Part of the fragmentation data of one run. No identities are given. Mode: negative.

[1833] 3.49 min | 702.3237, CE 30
[112.9855,100]
[180.9720,5]
[281.2505,4]

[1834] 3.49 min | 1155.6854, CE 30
[79.9353,20]
[86.9551,15]
[112.9855,100]
[281.2483,31]
[286.0251,17]
[299.8848,17]
[405.8391,24]
[506.3222,23]

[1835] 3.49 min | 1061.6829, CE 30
[115.9730,19]
[153.8204,18]
[219.0717,19]
[221.8677,19]
[248.7209,22]
[255.2330,52]
[281.2489,100]
[407.2236,18]
[407.4250,28]
[480.3097,70]
[506.3252,47]

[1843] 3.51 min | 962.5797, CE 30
[281.2486,100]
[478.2939,10]

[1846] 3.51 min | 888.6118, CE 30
[281.2487,100]
[478.2946,14]

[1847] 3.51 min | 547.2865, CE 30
[281.2487,36]
[282.2521,100]
[479.2975,9]

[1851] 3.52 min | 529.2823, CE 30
[112.9679,60]
[343.9204,65]
[349.2872,100]
[417.4204,67]
[515.7172,69]

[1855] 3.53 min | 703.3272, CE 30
[77.0004,9]
[101.9937,9]
[112.9855,100]
[204.2605,10]
[214.2045,8]
[228.1265,8]
[335.9483,9]
[390.7910,9]
[552.8451,10]
[686.9665,10]

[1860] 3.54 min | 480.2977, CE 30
[281.2487,56]
[282.2520,56]
[283.2549,100]

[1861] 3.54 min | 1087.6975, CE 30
[281.2487,100]
[506.3252,55]

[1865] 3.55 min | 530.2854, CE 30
[129.9832,38]
[189.1306,37]
[217.1859,43]
[255.2330,100]
[294.1266,39]
[294.7874,39]
[295.8389,38]
[445.7838,42]
[453.1448,47]

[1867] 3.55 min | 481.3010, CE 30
[281.2488,30]
[282.2520,100]
[283.2551,59]
[284.2578,77]

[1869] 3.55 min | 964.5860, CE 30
[281.2487,100]
[282.2520,88]
[283.2549,22]
[478.2937,10]
[479.2967,11]
[480.2988,6]

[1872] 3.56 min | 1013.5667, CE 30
[83.1061,20]
[110.0031,24]
[148.8128,37]
[148.8218,63]
[148.8314,100]
[148.8419,69]
[148.8510,40]
[148.8610,26]
[148.9062,22]
[152.9972,21]
[309.9275,24]
[441.8834,22]
[482.2496,22]
[627.8596,22]
[640.1964,24]

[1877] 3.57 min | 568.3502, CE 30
[281.2487,87]
[282.2520,98]
[283.2550,100]
[508.3312,32]

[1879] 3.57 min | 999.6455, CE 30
[281.2487,100]
[478.2940,20]

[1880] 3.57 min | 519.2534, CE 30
[237.2779,73]
[255.3018,88]
[277.1239,78]
[339.6839,100]
[359.1535,70]
[383.2916,91]
[450.1850,76]

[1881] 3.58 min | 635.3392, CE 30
[112.9855,100]
[113.9886,6]

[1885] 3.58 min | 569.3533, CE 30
[281.2485,41]
[282.2521,100]
[283.2551,62]
[284.2578,39]
[409.3452,4]
[507.3300,5]
[509.3339,27]

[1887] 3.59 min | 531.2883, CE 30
[139.8751,29]
[179.9489,23]
[405.3074,25]
[457.1527,27]
[485.2853,100]

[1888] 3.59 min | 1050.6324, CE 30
[148.8195,6]
[148.8282,8]
[148.8380,8]
[148.8469,6]
[281.2487,100]
[506.3251,66]

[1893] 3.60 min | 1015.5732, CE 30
[108.0034,77]
[131.0372,73]
[169.0968,80]
[221.0083,83]
[298.2267,89]
[317.7294,96]
[612.3694,78]
[838.9654,100]
[847.3128,94]

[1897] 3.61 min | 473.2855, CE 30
[85.0387,1]
[102.0625,1]
[114.1548,1]
[381.4340,2]
[473.2827,100]

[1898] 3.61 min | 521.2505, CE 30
[78.1083,30]
[152.9955,56]
[239.0118,30]
[243.8834,31]
[255.8203,33]
[268.9621,32]
[315.2673,34]
[409.3083,100]

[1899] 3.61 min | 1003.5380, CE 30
[109.9186,58]
[131.0791,58]
[222.0296,59]
[244.1699,66]
[296.2905,55]
[307.2718,56]
[314.0039,67]
[345.8003,67]
[409.4098,100]
[512.8517,58]
[549.4296,58]
[604.6738,58]
[839.3673,69]

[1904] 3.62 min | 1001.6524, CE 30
[105.1060,9]
[122.8476,9]
[148.8142,18]
[148.8242,18]
[148.8335,46]
[148.8429,23]
[148.8521,18]
[148.8622,11]
[148.8701,8]
[189.8460,9]
[206.7765,9]
[251.8826,9]
[270.2608,9]
[281.2489,100]
[282.2527,75]
[283.2545,20]
[291.1593,9]
[300.2639,9]
[478.2932,29]
[479.2980,31]
[480.2211,10]
[480.3010,17]
[546.1517,13]
[712.6564,12]

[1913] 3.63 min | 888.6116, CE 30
[281.2487,100]
[478.2940,29]

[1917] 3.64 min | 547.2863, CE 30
[196.0379,4]
[281.2488,41]
[282.2521,100]
[479.2975,20]

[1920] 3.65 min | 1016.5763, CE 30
[143.8431,17]
[148.8103,31]
[148.8185,55]
[148.8269,67]
[148.8364,100]
[148.8438,40]
[148.8529,36]
[148.8615,24]
[155.0926,20]
[165.9080,19]
[167.0647,20]
[207.8996,24]
[331.1249,22]
[346.9590,21]
[444.8672,24]
[580.2131,22]
[816.1614,26]

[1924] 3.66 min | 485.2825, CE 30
[173.4867,1]
[485.2829,100]

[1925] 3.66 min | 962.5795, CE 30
[196.0381,5]
[281.2487,100]
[478.2942,25]

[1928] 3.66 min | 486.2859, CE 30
[486.2861,100]

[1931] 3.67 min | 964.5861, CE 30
[196.0383,11]
[281.2487,100]
[282.2520,83]
[283.2552,19]
[478.2947,20]
[479.2972,23]
[480.2997,12]

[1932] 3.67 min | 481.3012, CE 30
[198.0424,5]
[281.2485,24]
[282.2521,100]
[283.2551,55]
[284.2578,78]

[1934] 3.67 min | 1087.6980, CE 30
[206.9529,4]
[281.2487,100]
[506.3254,79]
[598.5668,4]
[749.1761,4]

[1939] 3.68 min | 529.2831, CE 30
[87.9882,100]
[112.8881,92]
[124.9715,98]
[205.9022,98]
[255.1253,92]
[275.1664,90]
[299.9896,96]
[355.8674,95]
[445.9345,90]

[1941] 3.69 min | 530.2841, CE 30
[77.1075,45]
[171.9722,49]
[255.2333,100]
[279.3340,42]
[470.4860,46]

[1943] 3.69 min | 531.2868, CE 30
[79.9439,38]
[103.0884,34]
[109.8908,34]
[137.0888,32]
[166.8170,34]
[176.0549,36]
[187.9038,33]
[194.1949,33]
[195.0145,37]
[309.3575,34]
[380.0279,35]
[485.2836,100]

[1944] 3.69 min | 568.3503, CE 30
[224.0695,6]
[281.2488,83]
[282.2521,90]
[283.2552,100]
[507.3289,5]
[508.3317,44]

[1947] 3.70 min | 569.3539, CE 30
[281.2486,42]
[282.2521,100]
[283.2550,51]
[284.2578,39]
[507.3288,4]
[508.3301,4]
[509.3331,24]

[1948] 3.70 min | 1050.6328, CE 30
[224.0699,5]
[281.2488,100]
[506.3251,66]

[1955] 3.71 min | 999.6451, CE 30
[196.0376,5]
[281.2487,100]
[478.2938,35]

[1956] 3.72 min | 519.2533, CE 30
[126.0481,84]
[232.9718,84]
[262.0554,93]
[268.8078,92]
[370.9058,100]
[410.1777,100]

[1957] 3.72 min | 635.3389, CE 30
[78.9214,5]
[81.0546,4]
[112.9855,100]
[113.9885,5]
[153.1488,5]
[153.9217,4]
[228.1742,5]
[298.3186,5]
[307.1387,5]
[312.9907,5]
[344.4177,5]
[351.3052,5]
[461.0764,5]
[594.8921,6]

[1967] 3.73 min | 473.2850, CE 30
[78.8957,2]
[142.8795,2]
[473.2830,100]

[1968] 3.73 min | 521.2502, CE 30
[103.0761,20]
[128.1052,21]
[135.1012,23]
[148.8094,32]
[148.8181,50]
[148.8279,100]
[148.8382,94]
[148.8476,51]
[148.8564,43]
[152.9957,34]
[268.0759,21]
[278.0899,23]
[282.3043,21]
[311.7731,22]

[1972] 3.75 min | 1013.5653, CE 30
[88.0969,85]
[192.1450,100]
[360.2719,92]
[365.7039,85]
[386.2125,85]
[547.6171,80]
[844.8774,85]

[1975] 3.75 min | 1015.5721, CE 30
[89.8803,76]
[106.9301,65]
[113.0105,70]
[163.8819,63]
[175.1524,73]
[185.9586,64]
[455.9743,78]
[532.5209,68]
[766.4438,100]
[1013.2910,80]

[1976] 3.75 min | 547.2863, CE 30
[196.0378,7]
[214.0483,4]
[281.2488,39]
[282.2521,100]
[479.2974,25]

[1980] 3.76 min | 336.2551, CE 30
[83.0264,37]
[102.8787,34]
[124.0951,36]
[148.8076,35]
[148.8819,34]
[186.9179,39]
[296.2131,40]
[336.2543,100]

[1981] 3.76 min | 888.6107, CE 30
[104.9639,4]
[169.1004,4]
[228.7611,4]
[281.2488,100]
[293.2125,6]
[335.8249,4]
[407.7447,5]
[478.2934,28]

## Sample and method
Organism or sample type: Helicoverpa armigera
Instrument: Thermo Fusion Tribrid Orbitrap
Preparation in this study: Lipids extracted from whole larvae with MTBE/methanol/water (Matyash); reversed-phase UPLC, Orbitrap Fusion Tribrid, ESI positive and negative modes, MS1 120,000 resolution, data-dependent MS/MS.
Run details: method: negative mode; material: whole larvae; medium: artificial diet; treatment: artificial diet with rCanPI-7 protease inhibitor; time: late response (48 h)
Project: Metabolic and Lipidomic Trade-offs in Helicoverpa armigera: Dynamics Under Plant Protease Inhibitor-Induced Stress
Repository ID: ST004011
